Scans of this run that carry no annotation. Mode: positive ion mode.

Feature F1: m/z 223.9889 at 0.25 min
80.9479; 7% / 86.0964; 30% / 128.0189; 5% / 134.9985; 6% / 153.0092; 4%
162.9935; 8% / 164.9430; 25% / 172.9781; 5% / 190.9883; 39% / 200.9227; 7%
200.9726; 18% / 206.0449; 2% / 218.9364; 6% / 218.9834; 100%

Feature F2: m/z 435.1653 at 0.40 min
104.1068; 20% / 136.0616; 47% / 184.0635; 100% / 252.1088; 10%

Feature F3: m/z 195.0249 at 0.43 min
70.0653; 1% / 84.0442; 2% / 94.0649; 2% / 95.0682; 1% / 104.1069; 2%
105.0032; 2% / 108.0805; 2% / 109.0840; 4% / 149.0073; 1% / 149.0193; 1%
166.1224; 1% / 167.0296; 4% / 185.0405; 100% / 190.0367; 2%

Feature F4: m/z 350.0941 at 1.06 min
247.2750; 4% / 314.0725; 22% / 332.0834; 78% / 350.0943; 100%

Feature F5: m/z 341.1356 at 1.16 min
93.0070; 4% / 116.1082; 4% / 135.0665; 22% / 257.1031; 59% / 341.1355; 100%

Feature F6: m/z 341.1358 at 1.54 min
56.0544; 3% / 135.0667; 25% / 190.1318; 4% / 257.1032; 60% / 270.1646; 4%
341.1353; 100%

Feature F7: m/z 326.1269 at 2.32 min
126.0218; 10% / 132.0681; 7% / 201.0768; 12% / 202.0846; 100% / 228.0641; 11%
238.9637; 7% / 244.9742; 8% / 245.0906; 50% / 255.9898; 6% / 266.9584; 31%
272.9691; 18% / 283.0010; 10% / 296.9801; 23% / 308.9800; 21%

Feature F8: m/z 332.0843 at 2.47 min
101.1070; 3% / 136.9004; 3% / 199.9900; 5% / 314.0728; 46% / 332.0836; 100%

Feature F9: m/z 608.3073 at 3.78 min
70.0653; 3% / 83.0491; 3% / 86.0964; 3% / 126.0216; 12% / 148.0032; 13%
183.1008; 4% / 184.0727; 3% / 223.0938; 13% / 241.1038; 8% / 283.1858; 4%
308.1156; 5% / 348.1078; 6% / 465.2825; 13% / 483.2926; 100%

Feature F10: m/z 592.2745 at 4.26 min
55.0547; 2% / 83.0491; 2% / 126.0217; 6% / 148.0037; 17% / 181.0470; 2%
183.1015; 2% / 184.0731; 2% / 223.0937; 16% / 241.1043; 7% / 267.1558; 4%
330.0975; 2% / 348.1081; 5% / 449.2492; 3% / 467.2608; 100%

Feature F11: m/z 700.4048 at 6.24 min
126.0215; 4% / 148.0037; 35% / 181.0466; 1% / 205.0827; 3% / 214.0134; 1%
223.0938; 28% / 241.1041; 15% / 288.0497; 1% / 312.0861; 2% / 330.0981; 4%
348.1082; 14% / 375.2863; 17% / 557.3815; 4% / 575.3909; 100%

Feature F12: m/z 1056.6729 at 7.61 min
57.0061; 2% / 77.9520; 2% / 84.9135; 3% / 102.8552; 2% / 120.0524; 3%
159.8958; 3% / 213.2696; 3% / 446.3026; 12% / 478.3286; 5% / 497.3233; 39%
497.3901; 5% / 506.3240; 4% / 550.3114; 8% / 582.3389; 100%

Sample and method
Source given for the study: environmental samples
Mass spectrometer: Q Exactive
Run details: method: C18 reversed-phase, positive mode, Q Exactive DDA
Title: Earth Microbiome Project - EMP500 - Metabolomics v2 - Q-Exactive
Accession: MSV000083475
